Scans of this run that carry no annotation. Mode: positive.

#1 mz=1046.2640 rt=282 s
136.075|36;183.149|40;211.145|49;226.118|97;
268.164|100;340.164|46;367.235|54;410.237|85;
453.245|63;473.237|37;566.321|43;776.465|36;
883.500|37;889.558|34

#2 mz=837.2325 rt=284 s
169.098|35;183.149|53;198.123|26;199.106|22;
211.144|40;217.136|19;226.117|100;227.103|30;
233.127|20;268.164|23;282.181|20;318.142|30;
340.169|28;410.240|19

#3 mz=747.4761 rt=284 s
120.080|33;136.075|52;169.099|47;169.135|38;
183.148|29;198.124|35;211.145|62;217.134|46;
226.118|100;227.124|30;240.134|42;318.144|32;
340.163|41;566.321|36

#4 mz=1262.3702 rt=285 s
169.097|41;183.149|73;211.145|47;226.119|100;
268.165|56;367.235|53;410.242|88;473.241|52;
480.319|46;566.331|42;578.299|53;1071.556|99;
1072.062|99;1072.558|58

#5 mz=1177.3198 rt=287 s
183.153|44;211.144|62;226.119|100;268.165|47;
367.234|49;410.239|80;437.220|44;453.246|54;
473.240|39;566.331|50;578.297|39;1071.560|58;
1072.059|75;1072.558|54

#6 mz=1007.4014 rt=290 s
183.149|26;226.118|100;245.128|38;268.167|38;
282.183|29;340.162|37;344.196|26;367.236|30;
410.241|44;453.242|30;473.236|30;566.335|33;
578.312|37;584.309|27

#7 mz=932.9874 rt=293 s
169.098|25;183.148|33;211.145|34;226.117|100;
245.127|21;268.168|27;282.179|20;340.163|27;
367.235|20;368.236|24;410.238|28;436.255|21;
473.233|19;584.298|34

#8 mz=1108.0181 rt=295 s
115.090|10;183.149|22;211.146|14;226.117|66;
227.125|9;248.122|13;345.178|100;346.184|19;
436.257|40;437.257|11;470.247|9;555.308|11;
780.427|23;781.415|10

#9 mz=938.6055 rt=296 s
120.082|19;129.100|19;183.149|40;198.124|20;
226.118|100;233.132|20;282.182|23;323.169|28;
351.201|17;436.253|33;453.245|20;507.226|18;
624.368|24;730.414|17

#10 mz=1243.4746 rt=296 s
183.148|42;211.143|39;226.118|100;268.163|26;
340.165|54;367.232|25;410.236|35;437.224|22;
453.247|50;473.243|35;566.333|25;578.301|25;
584.319|24;1167.604|23

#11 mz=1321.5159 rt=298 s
116.069|40;226.117|100;245.129|40;268.165|33;
318.144|47;340.183|48;366.138|31;410.240|42;
436.253|41;453.244|31;465.221|40;566.332|43;
924.449|43;1120.558|56

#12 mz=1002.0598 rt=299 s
129.102|22;183.148|48;198.123|21;211.144|55;
226.119|100;227.119|21;323.174|24;327.165|27;
339.201|22;354.177|28;436.257|29;453.244|34;
598.299|24;624.373|23

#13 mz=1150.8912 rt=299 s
110.070|23;183.148|35;198.122|25;211.145|62;
217.134|20;226.118|100;245.129|22;323.172|26;
354.175|29;436.257|53;507.223|20;598.304|25;
946.541|20;1143.643|26

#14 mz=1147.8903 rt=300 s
129.101|16;183.149|53;198.126|22;211.145|54;
226.118|100;226.156|18;323.166|17;388.166|18;
436.257|29;470.242|19;598.301|29;624.368|28;
729.403|17;946.534|16

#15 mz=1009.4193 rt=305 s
183.150|31;198.125|20;211.145|36;226.118|100;
323.172|19;341.181|29;342.182|14;436.253|22;
470.243|12;511.285|16;533.311|14;598.299|13;
624.370|12;640.375|14

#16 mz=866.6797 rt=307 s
110.070|38;183.147|59;198.123|30;211.144|48;
217.132|24;226.122|100;226.153|31;323.175|38;
339.202|25;354.176|30;484.793|23;507.230|23;
624.373|30;640.377|25

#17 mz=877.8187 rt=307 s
115.086|18;129.099|21;181.094|18;183.148|59;
198.123|24;211.145|47;226.118|100;226.148|20;
268.130|21;323.174|21;339.201|21;354.177|26;
507.217|24;697.371|21

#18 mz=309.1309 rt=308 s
95.094|11;131.088|7;132.888|7;167.024|7;
168.026|8;173.008|6;197.006|7;198.012|8;
204.015|7;217.092|8;231.063|6;239.105|8;
262.074|7;309.128|100

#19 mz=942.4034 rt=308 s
110.072|31;115.087|19;183.147|26;197.125|22;
211.145|53;226.117|100;323.173|18;354.180|27;
436.259|17;470.235|18;511.289|24;598.292|18;
606.348|16;624.366|26

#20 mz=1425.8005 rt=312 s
183.150|36;211.143|39;226.118|88;227.121|34;
323.171|45;408.260|34;436.254|100;437.261|23;
440.250|28;511.291|31;624.373|38;625.376|23;
640.382|26;1016.067|33

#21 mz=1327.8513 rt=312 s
183.148|59;226.119|100;268.130|88;286.139|71;
323.171|48;371.228|40;381.213|63;399.223|67;
436.253|69;511.285|44;598.299|35;624.367|46;
1060.616|34;1143.644|34

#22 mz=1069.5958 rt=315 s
183.149|35;198.125|20;211.144|41;226.119|100;
323.173|35;339.198|21;354.179|23;436.255|26;
453.247|19;511.289|21;598.301|23;624.369|25;
640.375|19;753.442|20

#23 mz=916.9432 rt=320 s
183.149|50;198.125|23;211.146|50;226.118|100;
252.107|19;323.172|31;339.204|28;354.178|28;
436.255|23;453.249|19;507.223|33;511.290|26;
624.366|35;640.376|26

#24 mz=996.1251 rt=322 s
183.147|49;197.126|17;198.125|21;211.147|17;
226.119|100;226.152|18;286.138|24;323.171|32;
354.183|27;408.255|16;436.258|17;511.286|17;
624.361|19;697.380|16

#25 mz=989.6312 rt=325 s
110.073|14;183.151|26;211.144|29;226.119|100;
323.171|25;327.165|16;339.203|14;422.242|14;
436.256|21;598.301|15;624.375|20;640.369|17;
697.367|18;753.439|14

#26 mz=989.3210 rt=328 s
110.072|25;183.149|58;211.144|67;226.118|100;
309.158|21;323.169|32;327.164|36;426.232|22;
436.259|34;470.246|25;511.292|23;624.374|28;
640.383|24;753.439|22

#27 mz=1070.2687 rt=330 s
183.150|60;211.146|32;217.133|23;226.120|100;
280.167|28;327.166|29;436.252|57;437.258|25;
507.219|21;598.301|23;640.379|36;640.878|22;
697.376|31;1059.610|21

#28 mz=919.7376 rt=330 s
110.072|21;115.087|24;183.150|34;200.136|20;
211.145|50;217.134|22;226.119|100;294.183|23;
323.175|33;436.254|21;507.227|20;511.286|22;
624.370|18;640.376|29

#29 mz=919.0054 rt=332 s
183.148|44;198.123|34;211.144|39;226.119|100;
226.151|25;227.125|31;268.130|25;323.176|32;
354.175|44;436.256|31;453.248|27;624.368|27;
640.373|24;753.445|20

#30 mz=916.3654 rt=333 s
115.088|19;183.147|26;184.155|25;197.126|23;
198.128|18;211.144|43;226.118|100;226.155|30;
323.171|20;354.175|30;493.273|20;507.227|22;
511.285|18;624.372|25

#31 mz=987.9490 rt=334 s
183.149|56;184.151|18;211.148|31;226.118|100;
227.124|16;436.258|19;444.237|17;470.243|17;
507.225|27;511.294|23;574.827|21;624.375|23;
640.389|24;697.367|16

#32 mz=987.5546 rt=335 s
101.071|24;183.149|39;211.145|33;226.120|100;
309.158|26;323.174|24;327.167|23;426.233|22;
436.249|25;453.246|23;533.318|24;624.375|24;
640.389|30;753.437|31

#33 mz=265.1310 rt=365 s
84.961|4;101.989|3;115.060|3;121.003|2;
146.998|3;160.002|3;172.950|3;211.099|12;
229.112|29;247.123|50;247.227|3;248.127|5;
251.127|3;265.131|100

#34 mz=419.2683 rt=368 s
97.996|2;130.998|3;167.023|3;211.101|12;
229.111|10;247.121|65;248.125|8;265.133|100;
266.136|6;267.132|4;283.140|13;284.145|3;
401.251|3;419.263|3

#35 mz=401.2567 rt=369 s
141.995|6;211.102|19;224.933|6;229.112|8;
247.121|72;247.164|7;248.123|7;249.147|9;
265.133|100;266.138|10;283.144|20;327.184|6;
339.054|5;361.095|5

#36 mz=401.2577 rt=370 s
84.960|9;119.014|7;147.083|9;152.969|9;
159.001|8;165.006|9;246.929|7;247.122|52;
249.152|8;265.131|100;267.050|8;279.004|9;
283.141|21;309.172|9

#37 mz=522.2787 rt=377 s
86.103|5;125.000|12;145.105|5;149.016|4;
184.074|100;184.145|6;185.075|12;337.273|17;
338.283|9;350.269|5;353.788|4;371.660|5;
451.138|5;461.203|13

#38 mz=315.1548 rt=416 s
205.065|6;239.132|18;255.100|7;257.141|14;
269.082|5;271.099|13;273.117|5;275.153|100;
276.157|15;277.163|4;293.164|48;294.163|9;
295.165|3;309.141|6

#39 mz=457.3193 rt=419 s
239.134|13;257.143|26;258.147|4;275.154|100;
276.156|13;277.156|2;277.184|6;293.163|41;
293.205|3;294.166|9;311.172|6

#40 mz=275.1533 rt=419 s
84.960|3;146.998|3;150.987|2;162.090|2;
180.063|2;216.096|2;233.064|2;233.114|2;
239.136|20;240.137|5;257.141|29;258.145|6;
259.152|3;275.152|100

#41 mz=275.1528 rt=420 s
84.964|3;124.990|2;151.023|3;169.052|2;
173.048|2;203.059|2;209.185|2;239.130|14;
240.139|2;257.140|25;258.144|3;261.143|3;
273.179|2;275.154|100

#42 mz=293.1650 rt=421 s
105.014|3;110.975|3;157.055|4;239.131|23;
240.134|5;257.142|27;258.143|8;259.149|6;
275.152|100;275.291|3;276.158|17;293.163|53

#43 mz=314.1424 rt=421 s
116.970|6;135.007|5;142.997|5;151.020|5;
151.041|6;185.030|7;193.074|6;237.031|5;
239.133|18;257.143|33;271.094|23;275.154|100;
291.119|8;293.160|21

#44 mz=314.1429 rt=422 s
98.987|7;105.034|13;131.016|6;149.064|12;
239.132|17;255.106|8;257.143|34;271.099|12;
272.116|7;275.151|100;276.155|26;293.165|52;
299.131|7;311.165|10

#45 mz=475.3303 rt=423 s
135.005|2;179.005|3;221.153|2;239.132|17;
257.147|16;275.152|100;276.158|10;277.160|3;
277.183|3;279.151|3;293.164|39;294.163|11;
308.140|3;311.177|4

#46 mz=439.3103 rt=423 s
235.067|3;239.134|11;255.100|2;257.112|3;
257.144|20;258.145|8;275.152|100;276.158|10;
277.171|4;283.800|3;293.162|37;294.169|8;
311.173|3;437.241|3

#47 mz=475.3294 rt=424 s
180.956|4;204.013|4;210.997|4;239.132|11;
240.138|4;257.142|20;258.144|5;275.154|100;
276.154|17;278.092|5;292.914|4;293.165|53;
311.177|8;359.203|4

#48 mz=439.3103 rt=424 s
239.132|9;241.099|3;257.140|14;258.146|5;
273.106|3;275.152|100;276.156|13;277.154|4;
293.164|25;294.164|6;311.177|4;337.204|5;
397.109|4;437.184|4

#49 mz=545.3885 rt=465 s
140.088|4;191.092|3;256.916|3;317.180|78;
318.186|8;325.833|3;335.189|100;336.194|18;
337.201|7;353.198|7;359.184|3;365.095|4;
377.152|5;528.487|3

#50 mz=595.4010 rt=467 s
81.071|6;156.975|5;264.265|5;317.179|71;
318.180|18;319.155|5;335.190|100;336.199|10;
337.193|11;340.305|7;353.192|6;354.069|5;
361.237|5;420.164|6

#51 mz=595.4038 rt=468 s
227.171|6;240.096|5;295.269|6;317.180|53;
318.185|9;335.192|100;336.192|14;337.223|7;
337.779|6;343.199|6;347.280|8;398.995|6;
487.176|6;489.795|6

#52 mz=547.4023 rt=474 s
120.039|2;293.181|25;294.181|5;295.216|2;
311.189|100;312.195|23;329.200|80;330.207|13;
347.226|3;547.409|2

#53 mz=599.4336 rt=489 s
95.083|2;226.062|2;246.019|2;319.195|24;
320.196|4;321.225|3;337.204|100;338.204|15;
339.205|3;339.236|3;355.217|23;356.217|3;
511.161|3

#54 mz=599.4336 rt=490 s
156.989|2;319.195|34;320.206|5;337.207|100;
338.212|18;339.207|4;355.216|25;356.218|5;
503.142|2

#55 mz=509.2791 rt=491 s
170.970|6;184.959|6;211.016|6;217.038|6;
239.990|5;276.002|5;283.180|6;319.211|6;
365.115|12;411.788|10;443.848|5;453.215|19;
457.034|8;509.284|100

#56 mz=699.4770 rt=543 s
86.097|4;125.002|4;184.074|100;206.137|3;
264.264|4;273.084|3;339.298|4;481.719|3;
506.348|4;621.427|3;647.150|3;679.446|3;
679.482|3;699.474|16

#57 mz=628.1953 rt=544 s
167.056|23;223.065|61;225.044|61;267.000|29;
281.051|19;285.013|45;299.064|100;303.022|19;
355.072|96;356.072|30;357.067|20;359.027|34;
371.103|23;373.086|18

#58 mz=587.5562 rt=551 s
193.019|6;198.132|7;252.164|6;286.128|5;
299.137|12;423.318|7;587.550|100

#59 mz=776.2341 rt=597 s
167.054|24;223.065|40;225.045|30;281.048|20;
285.016|21;299.063|60;355.070|100;356.073|39;
357.072|27;359.028|64;371.102|25;372.100|21;
429.088|19;430.086|18

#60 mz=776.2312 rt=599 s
167.061|14;223.065|15;225.039|13;285.011|19;
299.064|43;300.062|16;303.023|17;355.072|100;
356.074|38;357.066|19;359.026|31;360.033|16;
371.106|17;373.097|18

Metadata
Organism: Homo sapiens
Instrument: maXis
Clinical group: healthy
Method: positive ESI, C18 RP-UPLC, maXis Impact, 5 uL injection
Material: breast milk
Extract: methanol-water (4:1)
Repository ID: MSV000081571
